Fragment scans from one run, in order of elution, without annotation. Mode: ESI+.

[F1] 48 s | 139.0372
# Ion m/z | intensity
83.0824 | 486
92.9478 | 361
96.0442 | 444
97.9892 | 860
100.0267 | 486
121.0281 | 416
121.0651 | 999
122.0587 | 486
139.0395 | 333

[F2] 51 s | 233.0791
# Ion m/z | intensity
84.0471 | 159
84.9599 | 115
113.9638 | 121
148.0475 | 98
159.0354 | 138
181.0396 | 155
199.0821 | 91
208.9739 | 138
211.0156 | 151
233.0780 | 999

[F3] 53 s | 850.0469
# Ion m/z | intensity
173.9937 | 55
227.9287 | 60
245.9383 | 116
248.9155 | 75
269.9410 | 53
543.9724 | 78
675.9740 | 58
808.0002 | 999
809.0021 | 152
850.0530 | 134

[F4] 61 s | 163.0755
# Ion m/z | intensity
84.9596 | 431
102.9703 | 109
103.0520 | 97
103.9873 | 67
105.0325 | 331
118.9402 | 70
119.0754 | 71
120.0805 | 999
136.9560 | 55
163.0759 | 277

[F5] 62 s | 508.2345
# Ion m/z | intensity
120.0808 | 845
121.0874 | 92
160.9927 | 74
163.0761 | 127
166.0865 | 999
167.0883 | 198
204.0864 | 48
342.1606 | 59
346.1508 | 49
361.1093 | 46

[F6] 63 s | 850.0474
# Ion m/z | intensity
212.9185 | 80
227.9275 | 124
228.9092 | 64
245.9420 | 68
246.9186 | 62
451.9655 | 78
675.9841 | 94
676.9875 | 72
808.0020 | 999
809.0048 | 160

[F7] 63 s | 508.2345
# Ion m/z | intensity
105.0323 | 78
116.0724 | 74
120.0806 | 999
121.0837 | 67
131.0484 | 69
163.0789 | 67
166.0856 | 961
167.0895 | 128
199.9867 | 47
212.1029 | 49

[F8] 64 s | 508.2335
# Ion m/z | intensity
103.0568 | 48
120.0809 | 999
121.0819 | 98
163.0763 | 173
164.0820 | 68
166.0263 | 53
166.0863 | 728
167.0907 | 97
168.1002 | 52
222.0873 | 52

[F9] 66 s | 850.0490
# Ion m/z | intensity
243.9402 | 56
245.9372 | 192
319.9300 | 79
543.9597 | 84
563.9712 | 68
675.9753 | 112
808.0016 | 999
809.0002 | 208
810.0062 | 59
850.0538 | 98

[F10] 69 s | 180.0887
# Ion m/z | intensity
83.0477 | 158
84.9593 | 158
102.9688 | 153
105.0687 | 223
123.0496 | 177
125.9640 | 214
128.9411 | 228
133.0801 | 172
147.0505 | 200
180.0885 | 999

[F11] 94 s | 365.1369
# Ion m/z | intensity
114.0565 | 88
161.0135 | 98
165.0404 | 71
182.9294 | 75
186.0768 | 92
233.0719 | 73
243.1088 | 122
317.0218 | 73
363.1670 | 79
365.1390 | 999

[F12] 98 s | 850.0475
# Ion m/z | intensity
245.9335 | 52
299.9274 | 58
320.9326 | 49
543.9600 | 58
563.9554 | 58
675.9777 | 126
693.9880 | 61
808.0010 | 999
809.0089 | 209
850.0485 | 97

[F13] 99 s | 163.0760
# Ion m/z | intensity
77.0616 | 90
80.0488 | 105
81.0690 | 116
84.9589 | 999
85.0282 | 98
92.9486 | 92
105.0324 | 596
127.0604 | 92
134.0591 | 87
163.0739 | 850

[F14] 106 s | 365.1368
# Ion m/z | intensity
82.0272 | 109
198.0732 | 96
203.0331 | 81
205.0766 | 85
251.0733 | 85
298.0594 | 79
309.1464 | 138
316.3769 | 105
321.1855 | 101
365.1391 | 999

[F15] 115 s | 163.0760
# Ion m/z | intensity
77.0049 | 68
84.9593 | 999
102.9714 | 88
105.0330 | 567
117.0542 | 70
118.0643 | 70
127.0765 | 72
141.0282 | 74
145.0133 | 126
163.0778 | 719

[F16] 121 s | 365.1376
# Ion m/z | intensity
81.0362 | 91
134.9548 | 98
163.0888 | 93
203.0193 | 125
243.0986 | 86
265.0674 | 118
279.0636 | 101
303.9200 | 88
337.2043 | 88
365.1399 | 999

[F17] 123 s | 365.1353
# Ion m/z | intensity
110.9774 | 99
129.0527 | 94
172.0616 | 72
183.0778 | 86
220.0291 | 72
220.1212 | 75
226.0424 | 75
263.1000 | 94
363.1614 | 127
365.1339 | 999

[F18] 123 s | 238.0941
# Ion m/z | intensity
84.9602 | 190
98.9737 | 112
124.0495 | 123
146.0667 | 105
149.0431 | 286
163.0799 | 185
167.0589 | 137
192.0897 | 999
193.0877 | 268
238.0963 | 660

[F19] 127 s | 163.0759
# Ion m/z | intensity
77.0032 | 71
84.9595 | 999
102.9697 | 339
105.0320 | 669
105.9356 | 73
113.0248 | 91
134.9753 | 97
153.0408 | 73
154.9544 | 95
163.0781 | 545

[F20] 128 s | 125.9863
# Ion m/z | intensity
80.9436 | 58
80.9810 | 55
84.9596 | 999
97.9979 | 62
98.0593 | 67
100.9882 | 70
102.9684 | 123
112.0317 | 73
112.9702 | 77
113.0320 | 80

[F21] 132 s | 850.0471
# Ion m/z | intensity
227.9260 | 64
245.9400 | 51
299.9288 | 62
319.9311 | 55
563.9721 | 58
583.9750 | 68
675.9853 | 181
808.0020 | 999
808.9916 | 82
850.0571 | 107

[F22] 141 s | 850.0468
# Ion m/z | intensity
185.9513 | 81
227.9269 | 85
245.9347 | 177
246.9269 | 86
328.9796 | 83
655.9718 | 92
675.9774 | 114
807.9999 | 999
808.9973 | 139
850.0571 | 132

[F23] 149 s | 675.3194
# Ion m/z | intensity
116.0707 | 119
126.0552 | 48
141.0999 | 40
171.0762 | 64
204.0881 | 42
213.1246 | 999
214.1278 | 145
284.1596 | 99
472.2407 | 342
473.2405 | 61

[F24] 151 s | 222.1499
# Ion m/z | intensity
91.0537 | 56
121.0644 | 226
130.0642 | 59
133.0538 | 162
137.0455 | 394
148.0767 | 999
149.0817 | 82
166.0884 | 550
211.0296 | 49
222.1512 | 739

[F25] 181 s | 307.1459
# Ion m/z | intensity
93.0708 | 36
99.0438 | 45
109.0624 | 36
117.0674 | 36
120.0796 | 33
137.0458 | 412
181.0580 | 37
194.0788 | 61
305.1358 | 70
307.1484 | 999

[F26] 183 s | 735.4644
# Ion m/z | intensity
83.0485 | 341
115.0748 | 55
127.0749 | 85
144.1019 | 196
158.1174 | 126
474.3120 | 76
559.3607 | 104
577.3718 | 313
578.3842 | 65
735.4651 | 999

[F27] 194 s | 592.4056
# Ion m/z | intensity
83.0488 | 281
89.0590 | 233
127.0733 | 118
133.0866 | 249
177.1139 | 146
365.1335 | 170
365.1965 | 155
434.3083 | 165
435.3382 | 77
592.4109 | 999

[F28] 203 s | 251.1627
# Ion m/z | intensity
86.0964 | 70
111.0800 | 87
121.1004 | 86
138.1019 | 60
202.0968 | 67
204.1404 | 109
213.1509 | 65
239.1231 | 75
249.1770 | 76
251.1636 | 999

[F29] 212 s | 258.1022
# Ion m/z | intensity
105.0335 | 837
160.9896 | 286
163.0759 | 999
164.0781 | 922
179.0014 | 431
197.0123 | 384
197.0845 | 284
206.0882 | 271
215.0236 | 545
258.1051 | 282

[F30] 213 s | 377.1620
# Ion m/z | intensity
83.0479 | 71
105.0331 | 66
160.9913 | 138
179.0027 | 134
197.0122 | 92
197.0834 | 102
206.0890 | 63
215.0243 | 86
258.1025 | 999
295.0856 | 54

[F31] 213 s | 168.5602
# Ion m/z | intensity
97.9919 | 166
105.0336 | 999
112.9871 | 224
115.0089 | 133
131.0029 | 137
150.0896 | 170
151.0260 | 133
151.0981 | 232
157.0540 | 220
166.0574 | 605

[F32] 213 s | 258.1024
# Ion m/z | intensity
105.0333 | 851
106.0363 | 149
117.0914 | 310
163.0753 | 999
164.0807 | 948
179.0046 | 282
197.0113 | 330
197.0834 | 172
215.0232 | 340
258.1028 | 199

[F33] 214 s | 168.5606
# Ion m/z | intensity
96.9960 | 125
105.0338 | 999
112.9922 | 206
115.0072 | 89
133.0189 | 81
137.0468 | 79
149.0071 | 135
151.1445 | 77
157.0164 | 75
166.0578 | 89

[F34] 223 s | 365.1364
# Ion m/z | intensity
85.0639 | 106
107.0496 | 124
107.0829 | 140
134.0931 | 90
161.0708 | 149
185.0976 | 90
243.1021 | 109
292.2252 | 145
308.1640 | 111
365.1365 | 999

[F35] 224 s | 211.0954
# Ion m/z | intensity
105.0318 | 709
140.0515 | 107
149.0617 | 999
150.0671 | 237
167.1090 | 102
169.0787 | 411
192.0714 | 135
193.0759 | 446
194.0800 | 130
209.0744 | 105

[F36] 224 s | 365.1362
# Ion m/z | intensity
91.0546 | 83
105.0708 | 100
116.0719 | 94
127.0749 | 66
131.0882 | 82
318.1737 | 86
330.2415 | 77
363.1784 | 81
363.2223 | 65
365.1380 | 999

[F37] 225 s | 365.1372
# Ion m/z | intensity
123.0388 | 138
135.9894 | 64
144.0843 | 69
145.1012 | 60
177.0877 | 80
223.1368 | 56
251.1276 | 59
363.2115 | 102
363.2406 | 85
365.1375 | 999

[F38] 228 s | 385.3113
# Ion m/z | intensity
81.0698 | 193
85.0280 | 253
107.0855 | 289
119.0859 | 244
135.1167 | 276
145.1009 | 259
147.1186 | 264
199.1483 | 249
367.3003 | 236
385.3134 | 999

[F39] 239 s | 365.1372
# Ion m/z | intensity
81.0709 | 77
107.0837 | 99
123.0454 | 101
131.0863 | 89
149.0209 | 66
168.1324 | 65
245.0732 | 64
334.7346 | 64
363.2209 | 63
365.1415 | 999

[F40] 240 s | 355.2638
# Ion m/z | intensity
93.0698 | 245
105.0681 | 221
107.0831 | 216
119.0848 | 199
134.1061 | 180
135.1180 | 215
145.1020 | 197
159.1162 | 240
161.1320 | 233
355.2660 | 999

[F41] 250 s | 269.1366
# Ion m/z | intensity
110.0635 | 105
119.0498 | 76
149.0612 | 119
152.0675 | 91
154.0584 | 105
170.0993 | 93
211.9027 | 93
223.0915 | 132
228.9441 | 87
269.1339 | 999

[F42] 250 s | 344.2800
# Ion m/z | intensity
85.0279 | 999
86.0310 | 57
95.0847 | 79
105.0327 | 481
106.0374 | 116
129.0812 | 62
149.0956 | 62
163.0760 | 363
326.2271 | 56
344.2832 | 529

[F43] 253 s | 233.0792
# Ion m/z | intensity
84.0894 | 102
110.9771 | 102
128.9882 | 66
166.1338 | 75
173.1149 | 66
191.1430 | 87
193.0036 | 69
197.1129 | 69
228.9448 | 81
233.0809 | 999

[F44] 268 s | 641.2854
# Ion m/z | intensity
191.0418 | 83
209.0477 | 130
227.0636 | 238
227.1297 | 331
245.0697 | 495
263.0807 | 333
301.0997 | 157
453.1812 | 187
471.1947 | 69
641.2847 | 999

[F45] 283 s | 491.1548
# Ion m/z | intensity
105.0335 | 133
149.0600 | 137
160.9912 | 62
179.0017 | 57
197.0133 | 49
215.0229 | 35
334.0972 | 999
335.1003 | 99
336.0933 | 15
475.1083 | 30

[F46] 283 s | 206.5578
# Ion m/z | intensity
77.0387 | 96
81.0358 | 84
105.0337 | 999
106.0366 | 120
146.8369 | 45
160.9929 | 68
165.9911 | 85
179.0007 | 99
180.0073 | 101
197.0080 | 68

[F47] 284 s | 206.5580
# Ion m/z | intensity
77.0383 | 95
105.0337 | 999
160.9923 | 201
167.9911 | 53
178.9998 | 235
184.0091 | 57
195.0532 | 77
197.0108 | 289
200.9854 | 67
204.0521 | 61

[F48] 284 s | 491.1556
# Ion m/z | intensity
105.0333 | 286
149.0598 | 229
160.9918 | 79
179.0028 | 53
197.0146 | 62
215.0249 | 85
334.0972 | 999
335.1012 | 107
336.0944 | 21
475.1018 | 25

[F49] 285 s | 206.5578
# Ion m/z | intensity
81.0324 | 77
105.0329 | 999
106.0381 | 140
129.0629 | 51
160.9924 | 71
179.0022 | 154
184.0028 | 48
195.0499 | 82
197.0122 | 151
204.0556 | 68

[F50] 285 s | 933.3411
# Ion m/z | intensity
149.0603 | 101
160.9910 | 260
179.0016 | 188
197.0132 | 108
371.0804 | 100
451.0337 | 119
469.0457 | 267
619.2288 | 999
620.2266 | 243
621.2277 | 105

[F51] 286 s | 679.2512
# Ion m/z | intensity
83.0479 | 57
149.0592 | 64
327.0612 | 63
337.1044 | 502
338.1104 | 95
365.1391 | 999
366.1389 | 185
546.3015 | 52
619.2234 | 101
635.2016 | 80

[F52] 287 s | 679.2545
# Ion m/z | intensity
106.0354 | 69
149.0587 | 117
337.1045 | 818
338.1071 | 92
359.1640 | 67
365.1332 | 999
366.1421 | 192
369.2014 | 63
619.2226 | 181
635.1950 | 75

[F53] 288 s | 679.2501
# Ion m/z | intensity
149.0618 | 76
179.0052 | 74
245.2242 | 73
337.1081 | 751
338.1118 | 169
362.2397 | 68
365.1362 | 999
366.1418 | 195
619.2293 | 76
676.4332 | 80

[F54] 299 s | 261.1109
# Ion m/z | intensity
102.9227 | 103
116.9370 | 88
124.9931 | 112
136.9677 | 82
149.1340 | 94
164.1302 | 133
175.0224 | 91
209.1537 | 106
245.2225 | 112
261.1122 | 999

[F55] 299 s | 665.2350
# Ion m/z | intensity
105.0338 | 30
107.0852 | 33
199.1248 | 34
337.0647 | 64
337.1056 | 554
338.1083 | 180
339.1103 | 28
351.1215 | 999
352.1244 | 239
505.1258 | 28

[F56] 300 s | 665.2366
# Ion m/z | intensity
89.0595 | 36
102.0678 | 43
133.0865 | 40
188.1062 | 42
337.1066 | 766
338.1091 | 146
351.1208 | 999
352.1271 | 225
567.2913 | 29
663.4102 | 33

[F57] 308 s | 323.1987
# Ion m/z | intensity
81.0731 | 56
109.0047 | 205
137.0000 | 999
155.0116 | 208
211.0748 | 424
212.0736 | 58
267.1396 | 39
268.1344 | 45
290.1942 | 43
305.2481 | 54

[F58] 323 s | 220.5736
# Ion m/z | intensity
77.0366 | 82
105.0336 | 999
106.0372 | 160
128.0600 | 108
152.9914 | 75
160.9904 | 184
165.9926 | 70
179.0011 | 165
197.0151 | 237
215.0265 | 142

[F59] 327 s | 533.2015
# Ion m/z | intensity
105.0336 | 557
160.9917 | 119
163.0760 | 394
179.0013 | 126
197.0128 | 112
215.0235 | 88
301.1106 | 199
362.1284 | 999
363.1317 | 94
503.1389 | 157

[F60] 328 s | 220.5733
# Ion m/z | intensity
77.0374 | 92
105.0328 | 999
106.0360 | 64
160.9926 | 62
163.0762 | 192
179.0030 | 135
197.0111 | 256
215.0208 | 158
216.0291 | 33
218.0705 | 34

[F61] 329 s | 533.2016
# Ion m/z | intensity
105.0334 | 512
160.9909 | 151
163.0759 | 288
179.0025 | 117
197.0129 | 142
215.0234 | 96
301.1100 | 259
362.1291 | 999
363.1329 | 95
503.1390 | 148

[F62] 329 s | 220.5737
# Ion m/z | intensity
77.0374 | 46
81.0320 | 124
105.0333 | 999
142.9378 | 32
160.9909 | 96
163.0766 | 146
179.0014 | 57
197.0129 | 220
209.0654 | 33
215.0245 | 194

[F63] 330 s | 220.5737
# Ion m/z | intensity
77.0394 | 104
81.0349 | 80
105.0325 | 999
106.0374 | 121
147.9850 | 100
163.0779 | 211
179.0010 | 182
189.0397 | 77
197.0112 | 234
209.0695 | 79

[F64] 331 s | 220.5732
# Ion m/z | intensity
105.0323 | 999
106.0346 | 104
141.0952 | 70
149.0584 | 68
160.9901 | 177
163.0718 | 190
179.0023 | 115
184.0052 | 84
197.0126 | 160
215.0252 | 167

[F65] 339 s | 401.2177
# Ion m/z | intensity
113.0202 | 71
123.0075 | 999
141.0189 | 691
151.0018 | 98
159.0286 | 353
169.0143 | 470
187.0253 | 867
197.0108 | 77
215.0210 | 465
271.0830 | 98

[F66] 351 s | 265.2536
# Ion m/z | intensity
81.0696 | 169
83.0853 | 296
95.0854 | 263
97.1011 | 217
109.1013 | 213
121.1008 | 161
135.1169 | 180
149.1332 | 153
247.2437 | 520
265.2549 | 999

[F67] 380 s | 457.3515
# Ion m/z | intensity
130.0627 | 74
144.0810 | 112
167.0725 | 55
168.0813 | 135
207.1777 | 52
382.3460 | 57
438.3371 | 467
439.3425 | 121
455.3607 | 150
457.3503 | 999

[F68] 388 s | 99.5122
# Ion m/z | intensity
83.0016 | 254
88.0051 | 490
89.0078 | 209
92.9474 | 123
97.0091 | 999

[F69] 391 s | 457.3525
# Ion m/z | intensity
137.0441 | 61
152.0600 | 32
187.1474 | 32
209.0083 | 37
263.2331 | 29
301.1142 | 29
389.2041 | 32
455.3398 | 32
455.3675 | 74
457.3547 | 999

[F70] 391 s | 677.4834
# Ion m/z | intensity
113.0673 | 31
147.1138 | 31
212.1508 | 32
286.1299 | 34
337.1085 | 68
365.1362 | 113
366.1362 | 38
409.2231 | 31
517.8245 | 34
677.4843 | 999

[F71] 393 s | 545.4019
# Ion m/z | intensity
107.0869 | 65
166.0944 | 43
227.1274 | 49
229.0533 | 55
241.0685 | 52
254.0787 | 46
261.0784 | 40
337.1030 | 39
397.7051 | 75
545.4034 | 999

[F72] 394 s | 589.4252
# Ion m/z | intensity
109.1041 | 68
197.1393 | 38
216.1011 | 35
225.1668 | 37
316.2000 | 36
550.3325 | 40
570.3709 | 44
586.4377 | 47
587.3538 | 41
589.4316 | 999

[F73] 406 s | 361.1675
# Ion m/z | intensity
105.0340 | 687
140.9852 | 999
151.0070 | 524
154.9660 | 506
155.0036 | 502
163.0790 | 809
166.9995 | 534
189.0017 | 592
229.0363 | 881
361.1672 | 592

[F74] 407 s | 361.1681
# Ion m/z | intensity
140.9850 | 999
153.9918 | 450
154.9671 | 549
154.9996 | 477
163.0756 | 802
203.0213 | 435
223.0278 | 696
241.0392 | 541
249.0438 | 450
359.1625 | 534

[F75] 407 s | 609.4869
# Ion m/z | intensity
93.0682 | 623
95.0861 | 781
107.0845 | 571
109.1008 | 736
119.0860 | 721
133.0985 | 578
153.0939 | 714
191.1815 | 541
305.2502 | 999
607.4341 | 586

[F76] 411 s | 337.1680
# Ion m/z | intensity
140.9871 | 667
142.9997 | 370
170.9968 | 381
174.9917 | 464
189.0062 | 620
191.0033 | 489
203.0190 | 297
239.0566 | 466
335.1546 | 321
337.1685 | 999

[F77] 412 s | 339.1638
# Ion m/z | intensity
128.9843 | 84
140.9874 | 178
143.0008 | 111
152.9940 | 93
174.9920 | 100
189.0061 | 159
239.0596 | 107
337.1062 | 999
337.1687 | 212
339.1643 | 84

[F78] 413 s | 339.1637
# Ion m/z | intensity
130.9978 | 58
154.9620 | 79
171.0004 | 69
189.0066 | 155
198.9996 | 59
203.0210 | 94
335.1453 | 77
337.1054 | 999
337.1694 | 145
339.1604 | 138

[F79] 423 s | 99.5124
# Ion m/z | intensity
78.9986 | 331
84.9450 | 159
85.0185 | 76
88.0040 | 999
89.0022 | 452
91.9913 | 293
97.0099 | 732
98.0081 | 280

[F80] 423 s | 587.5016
# Ion m/z | intensity
107.0876 | 219
123.0421 | 127
123.0878 | 211
133.0983 | 166
177.1670 | 224
181.9767 | 127
235.1264 | 129
397.3139 | 144
572.4130 | 134
587.5065 | 999

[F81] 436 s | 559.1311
# Ion m/z | intensity
128.0592 | 132
225.0625 | 147
233.0855 | 159
277.2257 | 135
335.3251 | 153
357.0571 | 156
359.7006 | 184
373.0856 | 178
439.4075 | 153
559.1360 | 999

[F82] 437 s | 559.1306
# Ion m/z | intensity
96.0511 | 99
135.1165 | 104
177.0773 | 94
225.0592 | 165
226.0393 | 119
299.0630 | 112
356.0749 | 107
357.0592 | 142
540.4001 | 94
559.1327 | 999

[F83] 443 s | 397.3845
# Ion m/z | intensity
93.0684 | 270
95.0859 | 322
107.0854 | 381
109.1008 | 308
135.1162 | 322
147.1163 | 390
149.1314 | 305
161.1328 | 293
217.1940 | 299
397.3833 | 999

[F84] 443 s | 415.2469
# Ion m/z | intensity
130.9924 | 84
147.0176 | 104
152.9819 | 84
170.9921 | 115
189.0076 | 177
199.0298 | 141
337.1738 | 136
341.1789 | 82
413.3042 | 95
415.2434 | 999

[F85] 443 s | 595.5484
# Ion m/z | intensity
77.0037 | 89
103.0583 | 48
131.0878 | 48
137.0547 | 61
155.1159 | 54
159.1195 | 59
263.0469 | 48
277.2133 | 57
557.3024 | 86
595.5452 | 999

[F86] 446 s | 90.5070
# Ion m/z | intensity
84.9441 | 308
88.0032 | 999
89.0001 | 430

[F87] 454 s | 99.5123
# Ion m/z | intensity
78.9991 | 189
80.0006 | 44
83.0837 | 54
84.9458 | 40
88.0022 | 391
89.0005 | 124
95.9447 | 35
97.0099 | 999
97.0784 | 45
98.0083 | 176

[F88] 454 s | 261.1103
# Ion m/z | intensity
85.0997 | 108
105.0706 | 139
139.9913 | 129
141.9834 | 122
203.9879 | 115
210.8923 | 181
238.8761 | 118
243.0783 | 122
256.8918 | 240
261.1131 | 999

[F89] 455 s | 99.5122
# Ion m/z | intensity
78.9996 | 148
79.0526 | 33
83.0854 | 32
88.0030 | 313
89.0023 | 66
89.0520 | 37
90.0356 | 43
92.9995 | 39
97.0095 | 999
97.9704 | 35

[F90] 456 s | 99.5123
# Ion m/z | intensity
78.9980 | 73
87.9191 | 47
88.0050 | 241
89.0013 | 95
96.9271 | 53
97.0090 | 999
98.0064 | 119

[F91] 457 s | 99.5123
# Ion m/z | intensity
78.0040 | 27
79.0210 | 49
87.0058 | 70
88.0040 | 380
89.0022 | 169
91.0025 | 61
93.0005 | 45
97.0091 | 999
98.0076 | 281

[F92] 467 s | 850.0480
# Ion m/z | intensity
227.9249 | 96
243.9426 | 117
282.2771 | 97
337.1056 | 91
505.3491 | 126
675.9931 | 132
808.0035 | 999
846.5745 | 138
847.6706 | 104
850.0573 | 120

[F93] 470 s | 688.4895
# Ion m/z | intensity
123.0795 | 637
177.1201 | 844
183.1206 | 783
186.1249 | 680
223.0729 | 680
227.1233 | 663
355.2708 | 913
389.2527 | 835
505.3217 | 835
686.5347 | 999

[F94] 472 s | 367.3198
# Ion m/z | intensity
81.0715 | 53
85.0992 | 67
95.0851 | 129
136.1237 | 55
139.1156 | 51
219.2147 | 50
227.0899 | 52
243.1058 | 52
365.1343 | 999
367.3217 | 829

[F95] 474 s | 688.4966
# Ion m/z | intensity
81.0298 | 391
117.0893 | 410
186.1262 | 350
227.1280 | 999
415.2260 | 450
447.2924 | 397
505.3489 | 419
563.3859 | 354
653.4642 | 301
679.4479 | 332

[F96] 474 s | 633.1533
# Ion m/z | intensity
119.0823 | 100
191.0006 | 129
225.0410 | 118
248.9890 | 108
267.0017 | 102
301.0619 | 108
356.0745 | 151
357.0659 | 134
373.0998 | 201
633.1511 | 999

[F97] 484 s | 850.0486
# Ion m/z | intensity
245.9377 | 132
267.0205 | 49
299.9253 | 70
319.9338 | 62
337.1047 | 256
338.1099 | 96
385.1855 | 51
675.9832 | 106
808.0013 | 999
809.0090 | 185

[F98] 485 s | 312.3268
# Ion m/z | intensity
83.0860 | 55
88.0739 | 52
123.0420 | 65
149.0609 | 258
155.1416 | 54
171.9831 | 74
192.9960 | 54
195.0950 | 55
243.0475 | 68
312.3276 | 999

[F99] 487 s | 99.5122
# Ion m/z | intensity
78.9967 | 273
79.9990 | 177
88.0026 | 81
89.0014 | 383
89.9535 | 78
97.0105 | 999
97.1262 | 46
97.9608 | 85
98.0085 | 478

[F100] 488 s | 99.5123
# Ion m/z | intensity
79.9936 | 100
81.0681 | 40
83.9961 | 140
88.0018 | 495
92.9388 | 72
97.0092 | 999
98.0072 | 215

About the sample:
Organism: Homo sapiens
Instrument: maXis
Cesarean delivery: No
Clinical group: rotavirus vaccine non-responder
Material: stool
Treatment: antibiotic use: <1 week
Extract: 90% ethanol
Project: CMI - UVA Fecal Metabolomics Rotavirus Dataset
